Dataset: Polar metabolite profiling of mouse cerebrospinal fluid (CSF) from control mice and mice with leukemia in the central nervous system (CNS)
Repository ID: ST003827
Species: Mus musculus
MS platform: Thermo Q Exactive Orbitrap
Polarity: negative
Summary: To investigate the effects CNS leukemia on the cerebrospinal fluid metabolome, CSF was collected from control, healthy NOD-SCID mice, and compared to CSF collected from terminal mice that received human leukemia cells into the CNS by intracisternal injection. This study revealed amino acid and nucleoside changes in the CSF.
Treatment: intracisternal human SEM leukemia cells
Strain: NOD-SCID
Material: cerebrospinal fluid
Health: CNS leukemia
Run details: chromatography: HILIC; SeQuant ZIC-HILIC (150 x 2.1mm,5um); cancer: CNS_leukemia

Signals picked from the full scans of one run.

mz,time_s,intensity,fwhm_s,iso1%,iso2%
310.058,516,7.3e5,3,-,-
232.047,516,7.0e5,6,-,-
238.049,516,6.4e5,5,-,-
433.099,516,6.2e5,11,-,-
301.057,516,5.6e5,5,-,-
228.051,516,5.2e5,5,-,-
135.039,517,4.7e6,8,-,-
263.058,517,4.6e6,22,-,-
229.977,517,2.9e6,56,-,-
355.052,517,2.6e6,17,-,-
351.094,517,1.8e6,5,-,-
135.048,517,1.6e6,6,-,-
189.040,517,1.5e6,6,-,-
135.014,517,1.5e6,8,-,-
261.073,517,1.5e6,4,-,-
301.078,517,9.6e5,6,-,-
315.094,517,7.8e5,5,-,-
419.997,517,6.7e5,5,-,-
373.080,517,6.7e5,5,-,-
304.068,517,6.1e5,5,-,-
371.063,517,5.8e5,5,-,-
343.089,517,5.3e5,5,-,-
301.068,517,4.9e5,3,-,-
417.068,518,5.9e5,6,-,-
134.989,519,3.2e6,6,-,-
185.009,519,3.0e6,17,-,-
331.068,519,1.5e6,11,-,-
347.062,519,1.3e6,10,-,-
202.036,519,1.3e6,10,-,-
354.068,519,1.1e6,7,-,-
322.086,519,9.1e5,10,-,-
283.056,519,8.9e5,8,-,-
286.057,519,8.7e5,6,-,-
255.028,519,7.9e5,8,-,-
397.966,519,7.1e5,5,-,-
542.045,519,5.4e5,8,-,-
271.047,519,5.0e5,5,-,-
299.042,519,4.9e5,5,-,-
503.071,519,4.9e5,11,-,-
311.062,520,3.7e6,7,6,-
262.056,520,2.0e6,10,-,-
324.066,520,1.7e6,14,-,-
325.059,520,1.4e6,13,-,-
118.015,520,1.0e6,10,-,-
302.052,520,9.4e5,8,-,-
343.052,520,9.1e5,8,-,-
441.035,520,7.2e5,6,-,-
322.059,520,5.3e5,3,-,-
315.057,520,4.9e5,5,-,-
295.048,520,4.2e5,5,-,-
335.062,521,2.2e6,11,-,-
469.030,521,1.2e6,8,-,-
249.042,521,8.7e5,11,-,-
495.080,521,6.6e5,13,-,-
160.025,522,4.7e6,11,-,-
316.068,522,3.3e6,11,22,-
334.058,522,2.1e6,5,-,-
467.086,522,1.2e6,8,-,-
249.062,522,1.1e6,5,-,-
226.018,522,9.7e5,5,-,-
326.073,522,9.1e5,5,-,-
481.101,522,8.7e5,6,-,-
397.080,522,7.8e5,5,-,-
531.066,522,7.4e5,5,-,-
364.070,522,6.9e5,8,-,-
232.046,522,6.5e5,5,-,-
359.063,522,6.5e5,8,-,-
290.088,522,5.8e5,6,-,-
309.083,523,2.2e6,17,8,-
497.025,523,1.3e6,6,12,-
406.069,524,3.9e6,8,-,-
277.057,524,3.1e6,16,-,-
378.073,524,3.0e6,8,-,-
145.029,524,2.4e6,13,-,-
375.999,524,2.3e6,8,6,-
351.075,524,2.0e6,8,8,-
381.068,524,1.8e6,6,-,-
316.036,524,1.7e6,6,-,-
145.026,524,1.4e6,6,-,-
179.056,524,1.3e6,10,-,-
249.025,524,1.1e6,11,-,-
199.025,524,1.0e6,8,-,-
409.069,524,8.9e5,5,-,-
305.016,524,8.3e5,10,-,-
250.057,524,7.8e5,5,-,-
253.057,524,7.8e5,10,-,-
471.100,524,7.4e5,6,-,-
363.057,524,7.3e5,8,-,-
318.036,524,7.3e5,8,-,-
408.083,524,6.6e5,8,-,-
237.051,524,6.6e5,8,-,-
350.054,524,6.3e5,5,-,-
453.105,524,6.1e5,3,-,-
299.042,524,5.8e5,3,-,-
434.076,524,5.6e5,8,-,-
493.100,524,5.4e5,6,-,-
332.044,524,5.2e5,5,-,-
425.074,524,5.1e5,8,-,-
244.046,524,5.1e5,5,-,-
477.070,524,5.0e5,5,-,-
391.069,524,4.5e5,6,-,-
422.099,524,4.4e5,6,-,-
371.020,525,6.9e5,6,-,-
145.000,525,2.5e6,8,-,-
362.054,525,2.4e6,7,-,-
380.073,525,2.2e6,6,-,-
144.007,525,2.1e6,11,-,-
148.022,525,2.0e6,16,-,-
323.079,525,1.9e6,11,7,-
319.068,525,1.8e6,14,-,-
288.041,525,1.8e6,6,-,-
423.095,525,1.8e6,6,-,-
193.036,525,1.7e6,10,-,-
293.041,525,1.5e6,11,-,-
322.048,525,1.3e6,7,-,-
117.008,525,1.0e6,6,-,-
345.047,525,9.4e5,6,-,-
388.059,525,9.1e5,5,-,-
290.041,525,9.1e5,6,-,-
392.064,525,8.7e5,5,-,-
350.081,525,8.2e5,11,-,-
361.058,525,7.9e5,10,-,-
241.036,525,7.8e5,14,-,-
248.078,525,7.0e5,5,-,-
91.700,525,7.0e5,6,-,-
321.028,525,6.2e5,5,-,-
363.075,525,6.1e5,5,-,-
463.090,525,6.1e5,5,-,-
229.036,525,5.9e5,5,-,-
346.031,525,5.6e5,5,-,-
429.049,525,5.4e5,6,-,-
410.083,525,5.2e5,6,-,-
424.079,525,4.9e5,3,-,-
308.982,526,2.4e6,8,-,-
540.987,526,2.1e6,6,-,-
479.085,526,1.3e6,6,14,-
260.993,526,1.2e6,6,-,-
344.031,526,8.1e5,11,-,-
419.064,526,5.8e5,6,-,-
345.028,527,3.9e6,8,-,-
427.074,527,3.1e6,9,7,-
389.054,527,2.4e6,5,-,-
434.063,527,2.2e6,7,-,-
333.047,527,2.0e6,8,-,-
465.070,527,1.2e6,11,-,-
423.079,527,1.2e6,6,-,-
390.049,527,9.5e5,13,-,-
265.056,527,8.7e5,5,-,-
299.022,527,8.3e5,5,-,-
378.049,527,6.8e5,6,-,-
317.052,527,6.5e5,5,-,-
329.052,527,6.5e5,8,-,-
405.049,527,6.5e5,5,-,-
251.041,527,6.0e5,3,-,-
324.047,527,5.8e5,5,-,-
463.055,527,5.4e5,6,-,-
144.994,528,3.7e6,8,-,-
145.035,528,3.0e6,8,-,-
255.015,528,1.8e6,5,-,-
72.943,528,1.6e6,11,-,-
422.005,528,9.1e5,8,-,-
145.255,528,9.1e5,10,-,-
236.078,528,6.4e5,5,-,-
354.076,528,5.3e5,6,-,-
405.030,528,5.1e5,3,-,-
339.058,528,4.2e5,5,-,-
195.811,530,4.7e6,5,-,-
116.007,530,4.4e6,16,-,-
305.033,530,2.0e6,9,-,-
276.988,530,2.0e6,7,-,-
364.992,530,1.9e6,4,-,-
193.024,530,1.6e6,13,-,-
350.976,530,1.6e6,4,-,-
333.064,530,1.5e6,14,-,-
277.038,530,1.4e6,5,-,-
216.993,530,1.3e6,6,-,-
249.042,530,1.3e6,5,-,-
426.938,530,1.3e6,5,-,-
393.038,530,1.2e6,8,-,-
335.073,530,1.0e6,3,-,-
485.079,530,8.1e5,10,-,-
366.971,530,5.2e5,5,-,-
130.023,531,4.6e6,14,-,-
118.051,531,4.4e6,16,-,-
214.997,531,3.3e6,13,-,-
220.046,531,2.4e6,16,-,-
132.868,531,1.9e6,8,-,-
218.033,531,1.8e6,13,-,-
339.047,531,1.1e6,11,-,-
222.992,531,1.1e6,5,-,-
287.029,531,7.8e5,5,-,-
352.973,531,6.0e5,5,-,-
360.039,531,5.3e5,6,-,-
229.959,531,5.0e5,6,-,-
315.017,531,4.2e5,5,-,-
333.028,533,1.1e6,16,-,-
403.053,533,8.2e5,31,-,-
144.969,533,4.0e6,10,-,-
135.036,533,2.5e6,6,-,-
154.062,533,2.1e6,10,-,-
154.993,533,2.0e6,24,-,-
378.037,533,2.0e6,7,-,-
361.023,533,1.8e6,5,5,-
500.126,533,1.7e6,6,-,-
355.052,533,1.3e6,10,28,-
437.076,533,1.2e6,14,7,47
307.056,533,1.1e6,10,-,-
429.090,533,1.1e6,8,-,-
515.089,533,8.9e5,11,19,-
233.030,533,8.5e5,21,-,-
423.060,533,7.5e5,6,-,-
107.024,533,7.5e5,8,-,-
131.024,533,7.5e5,8,-,-
493.065,533,7.3e5,13,-,-
412.074,533,6.7e5,5,-,-
349.023,533,6.6e5,10,-,-
421.063,533,6.3e5,5,21,-
298.057,533,6.1e5,5,-,-
91.700,533,5.8e5,8,-,-
327.047,533,4.6e5,5,-,-
420.059,533,4.3e5,11,-,-
301.057,533,4.2e5,5,-,-
323.043,534,3.2e6,7,21,-
423.090,534,2.0e6,8,41,-
319.048,534,1.3e6,8,-,-
88.988,535,5.0e6,118,-,-
371.048,535,4.3e6,10,-,-
201.041,535,3.2e6,11,-,-
145.023,535,3.1e6,6,-,-
196.025,535,2.5e6,10,-,-
275.041,535,2.4e6,25,-,-
163.074,535,1.6e6,11,-,-
184.025,535,1.5e6,8,-,-
283.023,535,1.4e6,11,-,-
130.062,535,1.4e6,13,-,-
350.042,535,1.2e6,10,-,-
395.064,535,1.0e6,6,-,-
275.013,535,8.8e5,10,-,-
274.057,535,7.9e5,5,-,-
364.069,535,7.8e5,5,-,-
322.047,535,7.4e5,6,-,-
354.076,535,6.4e5,5,-,-
410.084,535,5.7e5,6,-,-
366.038,535,5.0e5,5,-,-
318.052,535,4.5e5,5,-,-
332.032,535,4.4e5,6,-,-
185.004,536,4.3e6,30,-,-
367.033,536,1.1e6,19,-,-
134.988,536,1.0e6,10,-,-
326.045,536,1.0e6,8,-,-
408.084,536,8.9e5,6,-,-
344.008,536,6.2e5,11,-,-
393.080,536,6.2e5,8,-,-
360.095,536,6.0e5,3,-,-
123.062,536,5.6e5,8,-,-
306.084,536,5.4e5,6,-,-
501.109,536,4.4e5,5,-,-
394.081,536,4.3e5,5,-,-
337.021,536,4.3e5,5,-,-
235.065,537,9.4e5,8,-,-
236.078,537,6.2e5,14,-,-
162.013,538,3.4e6,17,-,-
84.009,538,2.1e6,40,-,-
168.013,538,1.8e6,145,-,-
391.089,538,1.7e6,16,6,-
359.047,538,1.6e6,14,-,-
312.066,538,1.4e6,11,-,-
343.052,538,1.1e6,12,-,-
255.992,538,8.8e5,6,-,-
368.089,538,8.6e5,13,-,-
419.084,538,8.3e5,17,-,-
165.099,538,7.4e5,8,-,-
361.078,538,7.0e5,21,-,-
295.067,538,6.8e5,16,-,-
263.022,538,6.8e5,3,-,-
72.993,538,6.1e5,6,-,-
275.093,538,5.3e5,5,-,-
279.072,538,4.6e5,11,-,-
439.149,539,1.5e6,11,25,-
232.066,539,8.7e5,11,-,-
273.073,539,8.3e5,10,-,-
372.051,539,6.5e5,10,-,-
357.068,539,4.2e6,8,-,-
345.068,539,3.9e6,10,8,-
331.073,539,2.9e6,15,-,-
409.080,539,2.9e6,22,-,-
164.984,539,2.0e6,8,-,-
197.022,539,1.7e6,24,-,-
341.037,539,1.4e6,8,-,-
302.052,539,1.1e6,19,-,-
233.067,539,1.0e6,13,-,-
325.998,539,8.3e5,14,-,-
170.046,539,7.4e5,16,-,-
397.111,539,7.4e5,10,-,-
188.020,539,6.5e5,16,-,-
224.996,539,6.3e5,5,-,-
403.089,539,6.0e5,16,-,-
319.078,539,5.6e5,8,-,-
351.057,539,4.9e5,17,-,-
349.040,539,4.6e5,11,-,-
333.019,539,4.3e5,5,-,-
272.089,539,4.2e5,5,-,-
299.042,539,4.2e5,10,-,-
287.041,540,3.9e6,13,-,-
353.072,541,2.5e6,16,-,-
327.058,541,2.2e6,11,-,-
329.073,541,2.1e6,13,-,-
88.012,541,1.4e6,21,-,-
222.999,541,1.4e6,14,-,-
223.046,541,1.2e6,13,-,-
155.035,541,1.1e6,29,-,-
215.056,541,9.9e5,14,-,-
335.079,541,6.0e5,19,-,-
232.046,541,5.6e5,5,-,-
315.094,541,5.5e5,6,-,-
184.010,541,5.3e5,13,-,-
356.037,541,4.4e5,6,-,-
374.048,541,4.3e5,8,-,-
358.071,541,4.1e5,10,-,-
342.082,542,1.0e6,10,-,-
373.045,543,3.7e6,8,-,-
355.035,543,2.8e6,8,-,-
165.031,543,2.3e6,13,-,-
165.096,543,1.8e6,10,-,-
320.063,543,1.5e6,19,-,-
82.954,543,8.3e5,17,-,-
396.025,543,7.8e5,11,-,-
457.084,543,7.7e5,15,-,-
338.099,543,7.3e5,8,-,-
334.059,543,6.7e5,17,-,-
205.036,543,5.9e5,11,-,-
370.089,543,5.5e5,8,-,-
183.030,543,5.4e5,16,-,-
363.094,543,5.4e5,25,-,-
417.068,543,5.2e5,14,-,-
451.022,544,9.1e5,8,34,-
535.096,544,6.8e5,10,-,-
321.094,544,4.2e5,13,-,-
375.058,544,4.8e6,29,-,-
165.049,544,4.4e6,13,-,-
369.085,544,3.4e6,12,-,-
291.072,544,3.1e6,19,-,-
343.042,544,3.0e6,12,-,-
467.086,544,2.5e6,16,21,-
262.057,544,2.2e6,16,-,-
393.068,544,2.1e6,17,-,-
249.025,544,1.4e6,8,-,-
369.014,544,1.1e6,13,-,-
497.096,544,1.1e6,14,-,-
347.063,544,1.0e6,16,-,-
351.074,544,8.9e5,13,-,-
245.078,544,8.4e5,8,-,-
369.047,544,7.8e5,12,-,-
246.062,544,7.7e5,16,-,-
229.959,544,7.6e5,14,-,-
284.041,544,7.0e5,12,-,-
84.770,544,7.0e5,11,-,-
294.083,544,6.9e5,16,-,-
95.014,544,6.7e5,10,-,-
288.045,544,6.6e5,5,-,-
315.036,544,6.4e5,6,-,-
267.061,544,6.4e5,10,-,-
180.023,544,6.1e5,8,-,-
276.073,544,5.8e5,13,-,-
381.104,544,5.7e5,13,-,-
261.025,544,5.5e5,6,-,-
392.065,544,5.4e5,13,-,-
253.057,544,5.0e5,16,-,-
180.060,544,4.7e5,8,-,-
181.014,544,4.2e5,8,-,-
483.116,545,5.1e5,17,-,-
435.079,546,4.8e6,15,20,-
351.094,546,3.2e6,10,-,-
263.041,546,2.5e6,24,-,-
367.070,546,2.4e6,11,-,-
193.036,546,2.3e6,13,-,-
411.096,546,2.1e6,11,-,-
381.085,546,2.0e6,10,-,-
352.094,546,1.9e6,10,-,-
289.057,546,1.4e6,15,-,-
309.916,546,1.3e6,9,-,-
280.068,546,1.1e6,15,-,-
377.073,546,1.1e6,25,-,-
206.031,546,1.1e6,41,-,-
164.985,546,9.8e5,8,-,-
466.088,546,9.7e5,10,-,-
269.014,546,8.6e5,13,-,-
355.059,546,8.5e5,11,-,-
376.061,546,8.3e5,27,-,-
371.030,546,8.0e5,12,-,-
421.080,546,8.0e5,14,-,-
90.028,546,7.6e5,33,-,-
197.996,546,7.3e5,13,-,-
343.033,546,7.2e5,13,-,-
169.062,546,7.2e5,10,-,-
339.036,546,7.0e5,6,-,-
137.025,546,6.9e5,8,-,-
322.047,546,6.6e5,12,-,-
451.090,546,6.6e5,16,-,-
114.028,546,6.5e5,8,-,-
